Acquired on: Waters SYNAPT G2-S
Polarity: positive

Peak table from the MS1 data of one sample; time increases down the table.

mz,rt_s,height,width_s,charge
733.5434,1025,5.1e2,37,-
570.4587,1025,4.6e2,54,-
239.1483,1029,1.0e3,66,-
693.1759,1029,9.2e2,202,-
311.2026,1029,8.0e2,98,-
363.3101,1029,7.0e2,168,-
262.1802,1029,6.7e2,46,-
815.6167,1029,5.8e2,74,-
261.1959,1029,5.6e2,41,-
731.1286,1029,5.6e2,53,-
147.0660,1029,5.5e2,129,-
193.1699,1029,4.9e2,20,-
149.0450,1029,3.8e2,41,-
133.0860,1034,2.0e3,227,-
371.2261,1034,1.7e3,70,-
417.0383,1034,1.5e3,29,-
323.1959,1034,1.4e3,239,-
459.4716,1034,1.3e3,37,-
788.6000,1034,1.1e3,66,-
693.1820,1034,8.3e2,62,-
299.1614,1034,6.8e2,180,-
776.5792,1034,6.8e2,58,-
256.2643,1034,6.7e2,78,-
491.0514,1034,6.5e2,252,-
794.7130,1034,6.2e2,29,-
808.7251,1034,5.8e2,37,-
658.5053,1034,5.6e2,53,-
208.1332,1034,5.4e2,49,-
282.2788,1034,4.5e2,62,-
308.1851,1037,3.5e3,259,-
817.6507,1037,9.6e2,32,-
297.2152,1037,9.4e2,24,-
835.5918,1037,8.2e2,169,-
615.1794,1037,7.4e2,82,-
251.0462,1037,7.0e2,259,-
175.1330,1037,7.0e2,251,-
277.1028,1037,6.9e2,54,-
151.0965,1037,6.9e2,74,-
540.4417,1037,6.5e2,61,-
836.7697,1037,6.4e2,61,-
324.1999,1037,5.5e2,98,-
538.1616,1041,2.7e3,256,1
710.2024,1041,1.2e3,206,-
365.2769,1041,9.6e2,79,-
810.7523,1041,8.4e2,152,-
844.6925,1041,8.2e2,32,-
665.4563,1041,7.9e2,102,-
292.1903,1041,7.3e2,95,-
788.6256,1041,7.1e2,58,-
445.2625,1041,6.1e2,107,-
407.3336,1041,6.0e2,100,-
813.5944,1041,4.9e2,25,-
198.1855,1041,4.4e2,36,-
207.1478,1041,3.9e2,62,-
371.0638,1046,1.9e3,231,-
459.2791,1046,1.0e3,53,-
829.6526,1046,9.9e2,71,-
842.6604,1046,9.2e2,79,-
441.3196,1046,6.6e2,124,-
794.7222,1046,6.6e2,132,-
295.2073,1046,4.5e2,115,-
702.5304,1046,4.1e2,32,-
311.2712,1046,3.7e2,37,-
206.1176,1049,1.4e3,193,-
242.2842,1049,1.3e3,268,-
430.3871,1049,1.3e3,190,-
816.6321,1049,8.5e2,37,-
234.1855,1049,8.4e2,168,-
690.1955,1049,8.3e2,186,-
760.5751,1049,8.0e2,42,-
182.1729,1049,5.4e2,53,-
790.5948,1049,5.1e2,46,-
225.1940,1049,4.7e2,41,-
688.1973,1054,5.4e3,242,-
750.5207,1054,1.3e3,161,1
815.6449,1054,1.3e3,74,-
519.1367,1054,1.2e3,157,-
415.2525,1054,1.2e3,144,-
843.6935,1054,1.1e3,53,-
835.7508,1054,5.7e2,58,-
540.4445,1054,5.7e2,190,-
768.7018,1054,5.5e2,34,-
579.5317,1054,5.4e2,22,-
223.0815,1054,5.3e2,90,-
209.0288,1054,5.2e2,70,-
125.0710,1058,1.5e3,247,-
846.7012,1058,9.0e2,66,-
628.4953,1058,7.8e2,156,-
391.3414,1058,5.1e2,51,-
565.5186,1058,5.0e2,44,-
349.1810,1058,4.1e2,25,-
784.4850,1058,4.1e2,46,-
747.5405,1058,3.5e2,29,-
600.4663,1063,1.1e3,247,-
786.5923,1063,1.0e3,98,-
732.5441,1063,8.4e2,70,-
752.2463,1063,6.6e2,46,-
551.3290,1063,6.2e2,66,-
211.1805,1063,6.1e2,61,-
832.6936,1063,5.8e2,34,-
651.1429,1063,5.8e2,49,-
290.1757,1063,5.7e2,54,-
672.5252,1063,5.7e2,86,-
411.3721,1063,5.1e2,25,-
780.1389,1066,8.5e2,41,-
193.1700,1066,6.7e2,222,-
457.2708,1066,5.1e2,86,-
237.1958,1070,1.8e3,202,-
227.2003,1070,1.1e3,251,-
520.3304,1070,1.1e3,230,-
520.1359,1070,8.0e2,161,-
813.6234,1070,7.0e2,34,-
256.2627,1070,6.1e2,193,-
816.6565,1070,5.5e2,32,-
124.1127,1070,4.7e2,37,-
179.1178,1070,4.7e2,24,-
445.1203,1070,4.6e2,66,-
327.2005,1075,2.0e3,251,1
182.1905,1075,1.1e3,161,-
831.6922,1075,8.9e2,25,-
399.3572,1075,6.2e2,193,-
292.1908,1075,5.5e2,107,-
833.6812,1075,5.1e2,98,-
752.6353,1075,4.7e2,46,-
191.0022,1075,4.5e2,29,-
283.1742,1078,1.3e3,227,-
489.0491,1078,1.3e3,42,-
297.2170,1078,1.1e3,127,-
705.1217,1078,9.7e2,58,-
564.3573,1078,9.6e2,164,-
231.2530,1078,8.1e2,41,-
820.7367,1078,6.6e2,198,-
786.6085,1078,5.7e2,66,-
731.1174,1078,5.2e2,46,-
109.1010,1078,5.1e2,66,-
181.1585,1078,4.3e2,32,-
214.2527,1083,2.0e3,230,-
489.0548,1083,1.7e3,139,1
124.0871,1083,1.3e3,197,-
195.1209,1083,8.1e2,46,-
327.0773,1083,7.8e2,226,-
792.6681,1083,7.4e2,74,-
279.2073,1083,6.0e2,29,-
431.3902,1083,5.8e2,17,-
731.5271,1083,5.5e2,53,-
506.1030,1083,5.4e2,34,-
163.0975,1083,4.1e2,41,-
268.9951,1083,3.6e2,20,-
322.2116,1087,1.3e3,264,-
808.7375,1087,9.5e2,66,-
341.3519,1087,9.0e2,86,-
325.3285,1087,7.2e2,235,-
428.3709,1087,5.5e2,49,-
577.3689,1087,5.0e2,32,-
477.3018,1087,4.9e2,29,-
311.2051,1091,1.0e3,49,-
818.6695,1091,9.4e2,62,-
814.6356,1091,7.4e2,37,-
813.6099,1091,5.2e2,140,-
681.4922,1091,4.8e2,32,-
603.5304,1095,8.1e2,173,-
441.3190,1095,7.9e2,127,-
207.1856,1095,7.3e2,288,-
429.2359,1095,6.3e2,29,-
248.0589,1095,5.3e2,98,-
526.4270,1095,4.0e2,53,-
267.2068,1095,4.0e2,29,-
689.1973,1098,2.0e3,181,-
296.2942,1098,1.8e3,230,1
177.1120,1098,1.5e3,218,-
210.1848,1098,1.3e3,259,-
199.1803,1098,1.1e3,103,-
495.2661,1098,1.1e3,74,-
380.2936,1098,9.6e2,168,-
817.6733,1098,8.4e2,25,-
703.5029,1098,7.6e2,251,-
711.2052,1098,5.6e2,108,-
221.1381,1098,5.3e2,90,-
225.1608,1098,4.7e2,100,-
153.1018,1098,4.3e2,46,-
151.1233,1098,4.3e2,46,-
823.7523,1098,4.0e2,25,-
614.1786,1103,2.1e3,157,1
277.1906,1103,9.4e2,115,-
259.2825,1103,9.0e2,247,-
838.2405,1103,7.6e2,136,-
388.2524,1103,7.1e2,214,-
760.5672,1103,6.2e2,98,-
750.5340,1103,5.9e2,34,-
521.1355,1103,5.4e2,65,-
777.5628,1103,5.2e2,22,-
836.7615,1103,5.1e2,78,-
207.1487,1103,5.0e2,54,-
170.1175,1103,4.9e2,70,-
376.2574,1103,4.7e2,91,-
802.6434,1103,4.1e2,37,-
789.6031,1103,4.1e2,86,-
608.3822,1107,1.1e3,46,-
505.0977,1107,9.1e2,32,-
834.7492,1107,6.4e2,79,-
151.0971,1107,5.8e2,32,-
271.1525,1107,5.1e2,66,-
584.4720,1107,4.8e2,54,-
779.1477,1112,1.6e3,66,-
427.3876,1112,8.2e2,254,-
838.2266,1112,8.0e2,42,-
103.0755,1112,5.9e2,206,-
775.6107,1112,4.8e2,37,-
818.6562,1112,4.2e2,32,-
282.2794,1112,3.9e2,46,-
307.0432,1115,1.9e3,41,-
137.0459,1115,1.5e3,70,-
242.2821,1115,1.2e3,29,-
307.2008,1115,1.2e3,284,-
139.1228,1115,1.1e3,136,-
228.1016,1115,9.7e2,223,-
495.2629,1115,7.4e2,190,-
212.1646,1115,7.3e2,305,-
184.1693,1115,6.4e2,263,-
497.2364,1115,5.9e2,42,-
195.1132,1115,5.2e2,54,-
343.3025,1115,5.1e2,29,-
153.0910,1115,5.0e2,189,-
180.1025,1115,4.9e2,120,-
811.5902,1115,4.7e2,34,-
613.1804,1120,4.6e3,280,-
371.3257,1120,8.3e2,279,-
376.3556,1120,7.8e2,259,-
185.1651,1120,6.2e2,86,-
305.1857,1120,6.0e2,41,-
787.5851,1120,5.8e2,86,-
290.1739,1120,5.4e2,83,-
731.5406,1120,4.5e2,24,-
309.2170,1124,1.3e3,247,-
640.5849,1124,8.4e2,197,-
753.2373,1124,8.2e2,300,-
158.1541,1124,8.1e2,247,-
325.2112,1124,7.7e2,74,-
407.3372,1124,6.5e2,49,-
224.1652,1124,6.4e2,132,-
212.2006,1124,5.9e2,115,-
816.6355,1124,5.4e2,32,-
340.3927,1124,4.7e2,100,-
372.0637,1124,4.7e2,32,-
760.5847,1124,4.0e2,66,-
608.3885,1127,1.4e3,41,-
227.2031,1127,6.8e2,49,-
369.4270,1127,6.6e2,279,-
194.1183,1127,6.2e2,25,-
228.2322,1127,4.9e2,73,-
411.3729,1127,4.7e2,61,-
311.2691,1127,4.1e2,34,-
845.6860,1132,1.3e3,74,-
696.4358,1132,8.3e2,210,-
816.6439,1132,8.0e2,98,-
824.7648,1132,6.4e2,95,-
195.1232,1132,6.1e2,119,-
788.5981,1132,5.3e2,37,-
184.1808,1136,1.6e3,100,-
815.6333,1136,9.1e2,112,-
313.3205,1136,8.1e2,128,-
181.1336,1136,8.1e2,242,-
269.2663,1136,7.9e2,166,-
564.3544,1136,6.9e2,90,-
261.1949,1136,6.8e2,86,-
211.1808,1136,6.6e2,86,-
315.1784,1136,5.9e2,102,-
706.1296,1141,1.6e3,70,-
512.4138,1141,8.7e2,280,-
347.1785,1141,7.1e2,29,-
165.1383,1141,5.8e2,58,-
445.0817,1141,5.8e2,66,-
162.0915,1141,5.1e2,115,-
228.2686,1141,3.9e2,41,-
182.1732,1144,7.1e2,334,-
308.2311,1144,5.3e2,53,-
166.1339,1144,5.2e2,123,-
218.1073,1144,5.1e2,42,-
644.4533,1144,4.8e2,54,-
437.3129,1144,4.8e2,46,-
125.0597,1144,3.7e2,54,-
614.1776,1149,1.9e3,139,-
371.2266,1149,1.7e3,157,-
241.2354,1149,1.4e3,271,-
225.1963,1149,7.5e2,251,-
796.7389,1149,7.3e2,44,-
533.3411,1149,6.8e2,58,-
110.0715,1149,6.1e2,86,-
468.3872,1149,6.1e2,161,-
790.5966,1149,4.5e2,37,-
839.6213,1149,4.3e2,32,-
163.0757,1149,4.0e2,44,-
354.2839,1152,7.4e2,275,-
644.4898,1152,6.8e2,164,-
792.6760,1152,6.6e2,41,-
678.4729,1152,5.7e2,70,-
236.2022,1152,5.5e2,73,-
154.1230,1152,5.5e2,29,-
304.7418,1152,5.4e2,90,-
669.6183,1152,5.2e2,37,-
509.4542,1152,4.7e2,78,-
181.1580,1152,4.6e2,61,-
640.5337,1152,4.4e2,37,-
341.3539,1156,8.3e2,58,-
347.3123,1156,7.5e2,213,-
608.3789,1156,6.9e2,32,-
689.2070,1156,6.1e2,44,-
788.6110,1161,7.7e2,222,-
483.1760,1161,7.3e2,107,-
236.1645,1161,5.6e2,58,-
570.5931,1161,5.3e2,61,-
814.6262,1161,5.2e2,78,-
607.3946,1161,5.2e2,34,-
837.6010,1161,4.2e2,61,-
170.1649,1164,1.4e3,90,-
380.2919,1164,8.5e2,91,-
355.2178,1164,7.8e2,120,-
261.1353,1164,7.5e2,37,-
234.1868,1164,7.2e2,24,-
269.2670,1164,6.5e2,127,-
842.6770,1164,4.8e2,49,-
284.2942,1164,4.1e2,70,-
191.0009,1164,3.8e2,58,-
371.3283,1169,6.6e2,42,-
267.9981,1169,4.4e2,54,-
343.2948,1173,1.5e3,144,-
328.2064,1173,8.7e2,66,-
652.4076,1173,7.7e2,247,-
407.3331,1173,5.7e2,37,-
793.6714,1173,5.5e2,34,-
644.4825,1173,4.9e2,32,-
747.5377,1173,4.4e2,37,-
213.2408,1173,4.3e2,90,-
672.5242,1178,5.8e2,98,-
848.7674,1178,5.7e2,176,-
338.6879,1178,5.7e2,91,-
693.1819,1178,5.5e2,46,-
760.5727,1178,5.4e2,20,-
684.5595,1178,4.9e2,61,-
577.5164,1178,4.9e2,20,-
509.3587,1178,4.3e2,46,-
432.2782,1181,8.8e2,86,-
817.6507,1181,7.4e2,98,-
843.6671,1181,6.9e2,46,-
577.3680,1181,6.4e2,78,-
844.6775,1181,6.1e2,32,-
523.4695,1181,5.7e2,41,-
546.3973,1181,5.5e2,95,-
268.9764,1181,5.0e2,42,-
372.0647,1181,4.9e2,29,-
365.2770,1181,4.8e2,107,-
790.5913,1181,4.5e2,32,-
482.4057,1181,3.4e2,29,-
752.2335,1185,2.9e3,173,-
250.1906,1185,1.1e3,58,-
631.1111,1185,9.6e2,123,-
429.2393,1185,8.6e2,124,-
193.0347,1185,5.6e2,144,-
198.1855,1185,5.4e2,49,-
635.4068,1185,5.2e2,34,-
709.1284,1185,4.3e2,29,-
281.0994,1185,4.0e2,66,-
781.1385,1190,1.4e3,34,-
318.2786,1190,7.4e2,227,-
238.1787,1190,6.8e2,41,-
665.4193,1190,6.6e2,127,-
188.1283,1190,6.5e2,100,-
842.6628,1190,4.7e2,74,-
335.1267,1190,4.3e2,62,-
271.1500,1190,4.1e2,36,-
253.1912,1193,5.3e2,54,-
379.1922,1193,5.2e2,46,-
761.3864,1193,5.1e2,54,-
162.0921,1193,4.9e2,49,-
328.2111,1193,4.9e2,86,-
805.4180,1193,4.1e2,20,-
439.1970,1198,8.9e2,41,-
213.8466,1198,8.3e2,46,-
707.1385,1198,7.3e2,46,-
696.4330,1198,5.1e2,42,-
632.1084,1198,5.1e2,61,-
252.1952,1198,4.4e2,49,-
658.5062,1198,4.3e2,91,-
221.1137,1198,3.9e2,37,-
505.1082,1202,7.1e2,58,-
468.5804,1202,6.5e2,209,-
144.1023,1202,5.1e2,58,-
151.0968,1202,4.8e2,83,-
793.6765,1202,3.2e2,16,-
336.6900,1207,8.4e2,194,-
523.5992,1207,6.8e2,374,-
633.1091,1207,6.6e2,69,-
614.4801,1207,6.1e2,37,-
818.6695,1207,5.6e2,70,-
135.0809,1207,4.3e2,37,-
832.6889,1207,4.0e2,37,-
838.2321,1207,3.8e2,53,-
349.1774,1210,8.4e2,32,-
318.7188,1210,7.5e2,202,-
119.0889,1210,6.7e2,78,-
